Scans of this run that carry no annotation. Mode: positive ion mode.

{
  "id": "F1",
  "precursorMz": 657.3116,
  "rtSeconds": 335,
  "peakList": [[127.076, 3], [129.058, 3], [187.100, 5], [209.077, 3], [212.940, 4], [227.097, 4], [237.125, 3], [242.084, 3], [245.146, 5], [245.192, 4], [249.083, 3], [250.051, 3], [267.128, 3], [270.978, 3], [290.887, 3], [337.107, 3], [340.218, 2], [373.192, 6], [413.186, 20], [415.172, 3], [433.956, 3], [451.950, 3], [453.207, 9], [454.214, 8], [476.233, 3], [485.056, 4], [516.062, 3], [531.858, 4], [541.355, 5], [556.737, 2], [582.540, 3], [589.317, 3], [600.984, 3], [612.656, 3], [639.922, 3], [657.312, 100]]
}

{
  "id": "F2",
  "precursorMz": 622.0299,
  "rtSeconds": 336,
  "peakList": [[101.060, 3], [196.969, 2], [204.946, 3], [204.979, 5], [212.920, 3], [226.926, 3], [227.130, 3], [227.928, 6], [230.888, 2], [243.939, 3], [246.139, 5], [274.931, 4], [280.958, 4], [288.926, 3], [303.004, 4], [379.286, 2], [383.149, 4], [396.012, 3], [457.989, 2], [476.014, 6], [477.982, 5], [480.846, 3], [523.777, 4], [528.990, 3], [530.948, 3], [540.010, 12], [554.334, 3], [558.031, 3], [562.329, 3], [578.257, 3], [586.006, 3], [600.094, 3], [618.318, 3], [619.336, 4], [619.699, 3], [622.028, 100]]
}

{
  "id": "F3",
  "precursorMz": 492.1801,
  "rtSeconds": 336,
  "peakList": [[119.088, 3], [147.077, 2], [159.122, 3], [171.113, 4], [173.073, 4], [178.891, 2], [197.018, 2], [213.166, 5], [222.944, 2], [240.966, 3], [251.067, 12], [252.073, 7], [253.076, 3], [254.086, 3], [255.105, 3], [257.068, 3], [261.122, 3], [263.072, 4], [264.100, 100], [265.102, 15], [266.081, 3], [269.071, 4], [275.084, 4], [281.934, 3], [282.112, 13], [283.105, 4], [288.912, 3], [305.137, 3], [350.866, 3], [380.065, 4], [398.930, 2], [401.249, 6], [445.957, 4], [451.897, 4], [489.212, 13], [490.231, 4]]
}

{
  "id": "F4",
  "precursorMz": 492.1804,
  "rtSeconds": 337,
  "peakList": [[140.067, 5], [159.078, 5], [203.054, 4], [217.155, 4], [249.017, 5], [251.070, 8], [254.057, 4], [264.099, 100], [265.101, 18], [266.109, 6], [268.887, 4], [282.052, 4], [282.112, 31], [305.126, 6], [322.143, 6], [323.149, 4], [373.183, 5], [375.190, 5], [383.175, 4], [388.124, 5], [389.041, 4], [401.120, 4], [401.224, 5], [401.256, 10], [418.099, 4], [433.933, 4], [436.011, 5], [441.539, 5], [445.238, 18], [446.230, 7], [447.232, 4], [469.865, 5], [471.993, 6], [489.127, 8], [489.222, 87], [490.223, 24]]
}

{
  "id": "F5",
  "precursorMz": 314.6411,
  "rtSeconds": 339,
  "peakList": [[87.956, 9], [105.037, 9], [149.060, 100], [155.040, 7], [188.085, 8], [193.095, 8], [206.078, 23], [210.101, 8], [215.085, 9], [218.114, 16], [220.090, 11], [224.156, 10], [227.123, 19], [228.088, 17], [230.095, 8], [234.122, 11], [239.104, 14], [239.726, 7], [240.112, 62], [241.106, 9], [243.039, 14], [247.311, 13], [248.113, 9], [249.115, 17], [251.118, 12], [252.118, 9], [259.111, 8], [262.107, 30], [266.074, 11], [266.912, 7], [271.113, 7], [274.956, 7], [283.082, 8], [287.103, 8], [297.257, 7], [305.197, 7]]
}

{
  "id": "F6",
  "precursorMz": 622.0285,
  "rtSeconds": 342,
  "peakList": [[125.985, 5], [144.002, 4], [144.094, 4], [185.947, 3], [191.106, 3], [204.955, 4], [210.921, 4], [224.974, 5], [242.935, 4], [268.922, 5], [274.935, 5], [287.951, 3], [289.944, 9], [296.269, 3], [308.940, 3], [311.941, 5], [349.973, 11], [354.026, 5], [368.277, 3], [369.053, 3], [393.831, 5], [393.962, 9], [399.134, 3], [408.898, 4], [437.067, 3], [455.989, 5], [475.982, 4], [477.011, 5], [477.993, 4], [502.181, 4], [514.859, 7], [540.019, 9], [558.018, 7], [567.965, 3], [602.200, 3], [622.033, 100]]
}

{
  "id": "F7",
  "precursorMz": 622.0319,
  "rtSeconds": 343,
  "peakList": [[106.057, 3], [169.045, 3], [177.049, 4], [184.899, 3], [204.968, 3], [224.920, 4], [229.925, 4], [233.128, 3], [247.991, 3], [265.941, 3], [266.942, 5], [279.011, 3], [285.951, 5], [287.954, 4], [288.931, 5], [289.956, 10], [291.940, 4], [302.149, 4], [331.948, 9], [350.892, 3], [351.959, 4], [356.959, 4], [364.068, 3], [371.216, 3], [375.009, 3], [449.115, 5], [455.983, 3], [474.836, 5], [495.988, 3], [498.771, 4], [513.792, 4], [517.144, 4], [540.005, 11], [540.060, 3], [580.124, 3], [622.029, 100]]
}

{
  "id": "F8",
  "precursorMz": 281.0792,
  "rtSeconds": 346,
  "peakList": [[95.015, 3], [167.181, 2], [178.066, 2], [181.219, 2], [186.927, 2], [217.010, 4], [239.049, 2], [241.089, 3], [247.209, 3], [281.081, 100]]
}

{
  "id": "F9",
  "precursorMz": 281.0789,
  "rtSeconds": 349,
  "peakList": [[114.093, 2], [119.090, 2], [148.105, 1], [162.129, 5], [168.083, 2], [175.038, 2], [181.090, 18], [184.119, 3], [192.141, 2], [194.099, 3], [196.041, 2], [196.116, 12], [201.055, 2], [218.090, 1], [219.107, 2], [220.125, 4], [220.937, 1], [227.076, 3], [233.075, 2], [236.942, 3], [238.160, 2], [248.126, 4], [254.912, 2], [261.089, 3], [264.137, 3], [266.154, 9], [274.141, 3], [279.192, 2], [281.078, 100]]
}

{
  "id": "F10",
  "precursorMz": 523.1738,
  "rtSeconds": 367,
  "peakList": [[265.084, 100], [266.088, 15], [281.079, 18], [282.082, 2], [299.090, 3]]
}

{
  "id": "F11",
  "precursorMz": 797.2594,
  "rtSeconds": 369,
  "peakList": [[141.055, 4], [189.054, 3], [239.104, 3], [240.930, 3], [265.083, 4], [280.991, 4], [281.081, 100], [282.079, 22], [299.089, 21], [299.728, 3], [300.108, 5], [360.935, 4], [470.941, 4], [479.140, 3], [482.843, 3], [490.942, 3], [506.073, 3], [508.003, 4], [510.123, 3], [523.117, 3], [532.014, 5], [539.054, 3], [539.110, 3], [539.166, 34], [540.177, 9], [553.043, 3], [584.868, 3], [591.012, 3], [622.966, 3], [633.885, 5], [683.078, 3], [691.461, 4], [714.699, 3], [734.957, 3], [739.060, 3], [794.319, 5]]
}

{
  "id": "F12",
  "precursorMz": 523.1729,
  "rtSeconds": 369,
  "peakList": [[265.084, 100], [266.086, 11], [267.091, 2], [272.056, 2], [281.078, 22], [282.080, 5], [283.093, 2], [299.092, 5], [498.489, 3]]
}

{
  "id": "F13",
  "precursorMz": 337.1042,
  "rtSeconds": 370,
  "peakList": [[80.948, 3], [98.969, 2], [123.118, 3], [136.080, 3], [147.120, 4], [194.928, 1], [204.958, 2], [214.874, 3], [219.065, 3], [220.889, 3], [225.088, 2], [230.979, 4], [237.961, 2], [252.941, 1], [280.920, 2], [290.874, 2], [293.996, 4], [294.952, 1], [297.026, 1], [308.912, 2], [310.077, 1], [310.103, 4], [321.061, 2], [325.073, 3], [331.034, 1], [332.085, 2], [334.945, 4], [335.223, 4], [335.310, 3], [337.104, 100]]
}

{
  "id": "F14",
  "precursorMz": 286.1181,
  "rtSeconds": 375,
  "peakList": [[80.951, 6], [108.090, 4], [115.060, 9], [154.088, 7], [160.124, 8], [170.992, 6], [173.870, 4], [198.995, 5], [204.980, 6], [205.100, 5], [214.052, 4], [218.018, 6], [218.922, 3], [220.935, 6], [223.040, 8], [226.048, 5], [229.085, 5], [238.949, 5], [239.041, 3], [241.074, 5], [242.081, 10], [243.098, 6], [251.117, 8], [254.123, 8], [255.062, 6], [263.914, 8], [270.076, 6], [271.087, 5], [272.108, 6], [283.008, 4], [283.879, 3], [286.115, 100]]
}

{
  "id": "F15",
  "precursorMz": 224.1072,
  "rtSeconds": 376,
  "peakList": [[97.971, 5], [105.035, 100], [184.108, 9], [209.090, 11], [224.109, 60]]
}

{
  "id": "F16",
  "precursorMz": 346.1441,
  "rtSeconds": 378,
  "peakList": [[91.054, 3], [92.056, 4], [93.036, 4], [101.062, 4], [105.034, 62], [117.123, 4], [119.051, 4], [122.061, 4], [133.088, 3], [201.045, 4], [215.079, 4], [221.105, 3], [222.093, 10], [222.112, 10], [223.067, 5], [223.092, 12], [224.025, 2], [224.108, 100], [225.108, 13], [229.085, 3], [231.101, 3], [235.169, 3], [241.230, 5], [246.087, 4], [248.983, 4], [272.039, 2], [278.866, 4], [288.116, 3], [301.039, 3], [301.673, 7], [304.064, 4], [311.085, 3], [326.239, 6], [334.180, 6], [342.111, 3], [344.153, 6]]
}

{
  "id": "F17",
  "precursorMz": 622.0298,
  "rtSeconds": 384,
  "peakList": [[133.106, 5], [158.966, 6], [171.115, 6], [186.962, 6], [204.957, 5], [227.933, 5], [229.923, 6], [233.904, 5], [245.932, 5], [247.938, 13], [248.910, 8], [249.934, 5], [266.988, 6], [267.181, 7], [267.943, 7], [289.943, 12], [290.941, 9], [331.953, 6], [348.153, 5], [350.946, 8], [368.902, 6], [411.252, 5], [413.968, 6], [424.842, 5], [455.989, 5], [457.967, 10], [506.299, 5], [514.529, 6], [527.881, 6], [529.292, 10], [540.010, 6], [549.127, 5], [551.777, 5], [555.798, 5], [558.018, 12], [622.030, 100]]
}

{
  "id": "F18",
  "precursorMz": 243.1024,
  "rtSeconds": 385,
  "peakList": [[115.055, 4], [115.977, 5], [116.976, 5], [131.049, 15], [145.046, 4], [146.065, 6], [155.083, 3], [159.045, 13], [170.067, 6], [173.061, 5], [174.067, 4], [175.036, 9], [178.979, 4], [185.056, 4], [186.031, 4], [186.923, 3], [188.039, 4], [189.018, 2], [189.058, 57], [190.060, 6], [197.056, 2], [201.059, 12], [201.111, 3], [209.034, 6], [211.075, 3], [215.069, 5], [218.968, 3], [225.091, 6], [227.076, 3], [227.170, 5], [243.104, 100]]
}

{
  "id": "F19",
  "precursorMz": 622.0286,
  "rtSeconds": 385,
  "peakList": [[162.965, 4], [197.089, 4], [226.925, 3], [243.941, 4], [247.925, 6], [268.985, 5], [269.934, 3], [274.076, 4], [285.952, 4], [292.936, 4], [304.901, 5], [310.949, 3], [311.917, 5], [338.871, 4], [361.020, 4], [375.813, 3], [384.926, 3], [393.298, 9], [394.301, 4], [411.664, 4], [413.276, 4], [417.003, 4], [417.030, 3], [418.893, 4], [425.284, 4], [456.998, 4], [457.897, 3], [475.992, 3], [478.009, 7], [506.286, 5], [540.014, 11], [558.007, 8], [566.762, 6], [576.140, 5], [619.231, 4], [622.030, 100]]
}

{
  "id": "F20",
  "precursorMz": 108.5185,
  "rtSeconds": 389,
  "peakList": [[86.007, 100], [87.006, 85], [90.907, 39], [96.001, 59], [96.015, 95]]
}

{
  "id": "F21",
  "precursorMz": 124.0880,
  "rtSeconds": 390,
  "peakList": [[123.078, 15], [123.098, 9], [124.041, 21], [124.085, 100]]
}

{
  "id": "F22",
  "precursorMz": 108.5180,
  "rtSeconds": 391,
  "peakList": [[80.932, 5], [87.005, 51], [87.507, 13], [96.009, 23], [98.512, 100]]
}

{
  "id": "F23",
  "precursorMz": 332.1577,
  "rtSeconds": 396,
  "peakList": [[84.963, 7], [105.034, 10], [106.046, 8], [132.984, 4], [141.972, 8], [147.046, 6], [149.060, 100], [150.063, 25], [158.015, 6], [159.041, 6], [175.036, 24], [191.021, 5], [193.082, 8], [195.109, 5], [222.131, 6], [223.070, 8], [228.074, 6], [229.088, 37], [246.081, 10], [247.102, 34], [254.133, 8], [266.909, 16], [267.120, 6], [287.060, 6], [293.110, 8], [302.953, 9], [304.893, 9], [308.144, 10], [308.905, 8], [308.935, 8], [309.091, 11], [312.960, 7], [321.033, 6], [321.720, 7], [328.010, 6], [332.162, 93]]
}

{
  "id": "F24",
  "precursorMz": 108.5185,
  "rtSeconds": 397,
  "peakList": [[87.007, 59], [96.010, 100], [99.949, 35], [104.037, 33]]
}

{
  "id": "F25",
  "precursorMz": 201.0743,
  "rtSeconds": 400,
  "peakList": [[88.078, 10], [106.970, 13], [114.971, 11], [119.084, 7], [146.961, 5], [153.973, 7], [158.969, 8], [160.047, 19], [176.048, 13], [176.975, 12], [178.058, 100], [183.081, 5], [185.061, 10], [187.065, 20], [201.071, 18]]
}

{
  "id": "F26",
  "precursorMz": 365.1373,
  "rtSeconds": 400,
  "peakList": [[149.095, 5], [154.078, 10], [172.173, 4], [177.974, 5], [179.003, 6], [195.002, 5], [210.998, 5], [234.923, 5], [245.118, 7], [261.164, 5], [263.040, 8], [280.881, 6], [294.995, 4], [303.078, 5], [316.903, 7], [324.159, 5], [333.060, 6], [335.120, 4], [337.082, 4], [347.083, 7], [348.150, 5], [353.104, 7], [357.121, 3], [357.229, 4], [365.138, 100]]
}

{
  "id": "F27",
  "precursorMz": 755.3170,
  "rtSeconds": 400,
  "peakList": [[189.875, 2], [223.998, 2], [265.081, 4], [267.100, 100], [267.990, 3], [268.102, 18], [285.107, 30], [286.115, 2], [291.110, 4], [301.121, 2], [308.129, 5], [339.098, 2], [393.090, 3], [393.141, 2], [395.166, 3], [395.657, 8], [395.865, 3], [396.158, 3], [403.128, 2], [457.111, 2], [464.765, 2], [465.852, 2], [508.207, 7], [508.723, 2], [511.155, 2], [511.210, 28], [512.214, 10], [513.204, 2], [733.085, 3], [753.650, 3]]
}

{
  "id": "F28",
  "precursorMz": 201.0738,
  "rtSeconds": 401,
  "peakList": [[87.058, 25], [88.080, 41], [102.091, 21], [114.095, 36], [114.973, 21], [119.088, 23], [132.954, 20], [135.946, 32], [137.054, 44], [147.046, 17], [169.076, 17], [170.070, 21], [172.091, 42], [173.129, 16], [176.971, 60], [178.060, 100], [190.067, 27], [194.990, 18], [198.031, 28]]
}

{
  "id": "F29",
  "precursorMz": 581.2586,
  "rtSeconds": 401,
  "peakList": [[85.031, 1], [169.084, 2], [171.111, 1], [187.098, 2], [188.095, 1], [191.067, 2], [209.074, 2], [226.021, 1], [249.107, 1], [265.023, 1], [268.943, 1], [279.054, 1], [303.052, 1], [312.842, 2], [336.229, 2], [337.045, 2], [337.106, 26], [338.076, 2], [338.107, 2], [339.126, 1], [351.194, 1], [355.131, 6], [356.068, 1], [391.944, 1], [395.066, 1], [395.168, 6], [396.156, 2], [408.073, 1], [429.896, 1], [435.184, 1], [444.309, 1], [469.176, 1], [559.717, 1], [560.654, 1], [572.784, 1], [581.257, 100]]
}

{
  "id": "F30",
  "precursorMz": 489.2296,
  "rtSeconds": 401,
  "peakList": [[109.066, 4], [109.097, 2], [131.089, 4], [161.122, 3], [172.129, 3], [175.039, 4], [177.095, 3], [185.054, 3], [189.061, 4], [198.136, 2], [201.163, 3], [203.077, 4], [208.125, 3], [213.052, 2], [223.123, 2], [241.071, 3], [243.099, 2], [245.069, 3], [245.118, 100], [246.121, 12], [247.134, 3], [251.071, 3], [265.089, 4], [276.179, 2], [283.129, 4], [317.188, 2], [336.202, 2], [354.179, 2], [413.273, 3], [414.271, 8], [415.275, 5], [471.178, 10], [472.184, 2], [486.330, 7], [487.205, 3], [487.322, 3]]
}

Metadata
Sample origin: Citrus sinensis
Instrument: maXis 4G
Preparation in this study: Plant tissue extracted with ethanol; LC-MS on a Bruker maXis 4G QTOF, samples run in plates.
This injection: material: Roots; strain: Ruby Red; genotype: rootstock: 897 (Cleo x Flying Dragon Trifoliate); hlb disease rating: 4; health: Sick
Study: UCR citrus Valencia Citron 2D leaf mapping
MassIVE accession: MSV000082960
